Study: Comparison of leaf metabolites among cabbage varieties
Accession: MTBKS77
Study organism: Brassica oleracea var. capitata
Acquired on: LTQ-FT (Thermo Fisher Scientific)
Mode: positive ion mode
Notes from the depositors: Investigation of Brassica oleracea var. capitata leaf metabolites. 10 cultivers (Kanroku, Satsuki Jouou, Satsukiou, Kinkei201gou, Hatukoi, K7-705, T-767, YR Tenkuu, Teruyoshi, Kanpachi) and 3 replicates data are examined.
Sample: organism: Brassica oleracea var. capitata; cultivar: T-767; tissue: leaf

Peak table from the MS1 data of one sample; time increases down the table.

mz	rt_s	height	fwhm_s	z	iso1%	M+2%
818.396	7	4.5e3	12	-	-	-
311.002	8	2.7e4	8	-	-	-
269.948	12	3.6e3	10	-	-	-
1107.708	13	2.0e3	8	-	-	-
307.989	16	5.5e3	11	-	-	-
1126.549	16	2.9e3	23	-	-	-
1103.617	16	2.1e3	11	-	-	-
810.979	18	2.3e3	34	-	-	-
810.297	18	2.2e3	28	-	-	-
313.992	20	4.0e3	18	-	-	-
235.179	21	2.6e4	7	-	-	-
236.184	21	2.4e4	10	-	-	-
1114.521	21	3.9e3	15	-	-	-
812.920	21	2.8e3	9	-	-	-
811.941	21	1.6e3	13	-	-	-
1119.657	21	1.3e3	19	-	-	-
265.954	23	2.0e4	15	-	-	-
380.032	23	1.2e4	32	-	-	-
984.313	23	2.9e3	37	-	-	-
1123.795	23	2.7e3	28	-	-	-
311.001	25	2.7e4	15	-	-	-
312.998	25	8.9e3	11	-	-	-
265.954	26	1.4e4	10	-	-	-
1080.889	29	5.8e3	21	-	-	-
1127.693	29	2.5e3	29	-	-	-
267.951	31	1.7e4	13	-	-	-
835.411	33	3.4e3	14	-	-	-
1103.638	33	2.1e3	35	-	-	-
611.276	33	1.6e3	13	-	-	-
1218.611	33	1.6e3	35	-	-	-
235.179	34	2.9e4	26	-	-	-
822.411	34	4.0e3	48	-	-	-
1280.558	34	3.0e3	35	-	-	-
310.008	34	1.5e3	26	-	-	-
1337.880	36	3.9e3	27	-	-	-
1233.551	36	3.2e3	21	-	-	-
1265.540	36	2.6e3	15	-	-	-
312.005	36	2.0e3	34	-	-	-
611.310	36	1.6e3	21	-	-	-
1217.605	38	2.0e3	18	-	-	-
1118.650	39	2.3e3	21	-	-	-
311.001	42	2.5e4	15	-	-	-
829.390	42	3.1e3	35	-	-	-
223.562	42	1.9e3	21	-	-	-
570.827	42	1.6e3	13	-	-	-
309.004	44	2.7e4	32	-	-	-
378.040	44	4.0e3	15	-	-	-
376.046	44	1.7e3	19	-	-	-
625.255	44	1.1e3	11	-	-	-
307.989	45	5.2e3	29	-	-	-
1122.547	45	2.1e3	38	2	98	-
642.274	45	1.7e3	13	-	-	-
1107.706	47	2.5e3	16	-	-	-
311.001	50	2.6e4	25	-	-	-
1126.548	50	3.5e3	87	-	-	-
380.032	52	1.2e4	20	-	-	-
307.989	52	5.7e3	19	-	-	-
1102.560	52	1.8e3	50	-	-	-
265.954	55	2.0e4	18	1	9	86
1080.217	55	3.6e3	15	-	-	-
818.870	55	2.3e3	18	-	-	-
312.998	58	1.0e4	16	-	-	-
377.041	58	7.4e3	31	-	-	-
631.263	58	2.1e3	16	-	-	-
819.400	60	3.0e3	16	-	-	-
378.029	62	4.7e3	18	-	-	-
1116.558	62	2.0e3	18	-	-	-
609.329	64	1.9e3	19	-	-	-
1279.556	65	3.3e3	21	-	-	-
380.032	68	1.3e4	26	1	24	-
810.340	68	9.9e3	13	2	82	-
265.954	70	1.6e4	20	-	-	-
609.230	70	4.4e3	11	-	-	-
1081.226	70	2.9e3	11	-	-	-
1127.695	70	2.8e3	34	-	-	-
1118.648	72	1.4e3	16	-	-	-
984.311	73	2.6e3	15	-	-	-
235.186	73	2.3e3	9	-	-	-
308.008	75	5.3e3	7	-	-	-
609.222	75	2.4e3	13	-	-	-
1102.785	75	2.4e3	13	-	-	-
308.011	75	1.6e3	18	-	-	-
611.266	77	3.1e3	11	-	-	-
821.893	77	2.6e3	28	-	-	-
1103.641	77	2.1e3	15	-	-	-
812.403	79	1.9e3	18	-	-	-
613.274	79	1.3e3	13	-	-	-
267.954	83	1.4e3	20	-	-	-
309.004	85	2.8e4	28	-	-	-
307.989	85	5.7e3	13	-	-	-
1218.609	85	3.1e3	20	-	-	-
236.184	86	2.7e4	49	-	-	-
235.179	86	2.4e4	28	-	-	-
376.069	86	1.8e3	9	-	-	-
1118.655	86	1.5e3	11	-	-	-
379.038	88	6.9e3	67	-	-	-
223.565	90	2.1e3	13	-	-	-
1139.580	90	1.7e3	40	-	-	-
1337.880	91	3.7e3	46	-	-	-
1125.726	91	3.5e3	23	-	-	-
812.920	94	3.0e3	36	-	-	-
821.391	94	2.4e3	36	-	-	-
608.274	96	4.3e3	50	-	-	-
610.319	96	1.8e3	9	-	-	-
1114.471	98	1.8e3	14	2	125	-
1119.696	98	1.4e3	10	-	-	-
1116.057	99	6.6e3	10	-	-	-
307.989	99	6.1e3	7	-	-	-
309.986	99	4.5e3	8	-	-	-
1217.518	99	3.4e3	19	-	-	-
611.267	99	3.1e3	17	-	-	-
1361.212	99	2.4e3	21	-	-	-
818.436	99	1.7e3	22	-	-	-
267.951	101	2.4e4	57	-	-	-
1101.616	101	8.3e3	92	-	-	-
269.948	101	5.8e3	14	-	-	-
378.029	101	5.0e3	35	-	-	-
1279.559	101	4.7e3	10	-	-	-
1233.549	101	4.6e3	8	-	-	-
1125.614	101	4.5e3	63	-	-	-
306.980	101	4.2e3	7	-	-	-
818.898	101	4.1e3	13	-	-	-
819.916	101	4.0e3	13	-	-	-
818.870	101	2.9e3	33	-	-	-
642.274	101	2.7e3	32	-	-	-
1103.621	101	2.6e3	37	-	-	-
1102.637	102	5.6e3	32	1	55	-
609.229	104	4.4e3	21	1	62	-
1218.521	104	3.5e3	25	-	-	-
1123.053	104	2.8e3	44	-	-	-
309.009	104	1.5e3	13	-	-	-
309.004	106	2.7e4	11	1	7	-
1280.558	106	3.3e3	44	-	-	-
1081.224	108	3.7e3	27	-	-	-
1114.523	108	3.6e3	16	-	-	-
236.184	110	3.1e4	38	-	-	-
810.478	110	1.8e3	22	-	-	-
309.986	114	2.9e3	24	-	-	-
1335.829	115	1.5e3	17	-	-	-
609.325	117	1.8e3	24	-	-	-
1116.560	123	2.2e3	9	-	-	-
265.954	124	2.6e4	51	-	-	-
377.041	124	1.0e4	12	-	-	-
307.989	124	8.1e3	5	-	-	-
829.392	124	7.9e3	12	-	-	-
1080.219	124	4.4e3	18	-	-	-
1118.653	124	2.9e3	30	-	-	-
1115.021	124	2.3e3	17	-	-	-
1139.586	128	2.9e3	12	-	-	-
843.434	128	1.8e3	21	-	-	-
311.992	135	3.5e4	10	-	-	-
818.872	135	1.5e4	21	-	-	-
1125.604	135	1.1e4	10	-	-	-
1118.644	135	1.1e4	5	-	-	-
378.025	135	1.0e4	21	-	-	-
570.325	136	3.2e4	18	2	73	-
609.228	136	1.9e4	10	-	-	-
1495.757	136	1.9e4	8	-	-	-
1126.049	136	1.6e4	11	-	-	-
1101.770	136	1.5e4	20	-	-	-
309.986	136	1.1e4	10	-	-	-
311.988	138	3.3e4	20	-	-	-
265.952	138	2.6e4	10	-	-	-
818.397	138	2.6e4	21	2	80	-
269.948	138	2.5e4	18	-	-	-
223.563	138	1.6e4	20	-	-	-
265.948	138	1.2e4	20	-	-	-
551.329	138	9.4e3	13	-	-	-
1081.222	139	2.5e4	7	-	-	-
267.946	139	1.2e4	18	-	-	-
1123.719	141	2.0e4	42	-	-	-
810.824	141	2.0e4	14	-	-	-
579.271	141	2.0e4	20	-	-	-
1123.648	142	3.3e4	13	1	68	-
657.266	142	2.0e4	23	-	-	-
1361.216	142	1.6e4	14	-	-	-
308.977	142	1.0e4	16	-	-	-
1080.555	144	2.4e4	16	3	105	-
497.747	144	2.1e4	11	-	-	-
626.345	144	2.1e4	17	-	-	-
1140.658	144	1.7e4	231	-	-	-
1335.872	144	1.5e4	21	-	-	-
236.180	144	1.5e4	18	-	-	-
1102.773	144	1.1e4	20	-	-	-
611.300	144	1.1e4	18	-	-	-
1103.747	144	9.5e3	9	-	-	-
829.391	145	1.7e4	14	-	-	-
818.368	145	1.3e4	23	-	-	-
812.377	145	8.5e3	16	-	-	-
625.250	145	7.6e3	21	-	-	-
811.877	147	3.0e4	20	-	-	-
1495.759	147	1.6e4	5	-	-	-
309.008	147	1.2e4	11	-	-	-
1124.759	147	9.8e3	7	-	-	-
311.006	147	8.2e3	13	-	-	-
1124.724	149	2.0e4	16	-	-	-
821.408	149	1.9e4	13	-	-	-
376.029	149	1.8e4	21	-	-	-
1115.024	149	1.6e4	19	-	-	-
1123.532	149	1.2e4	24	-	-	-
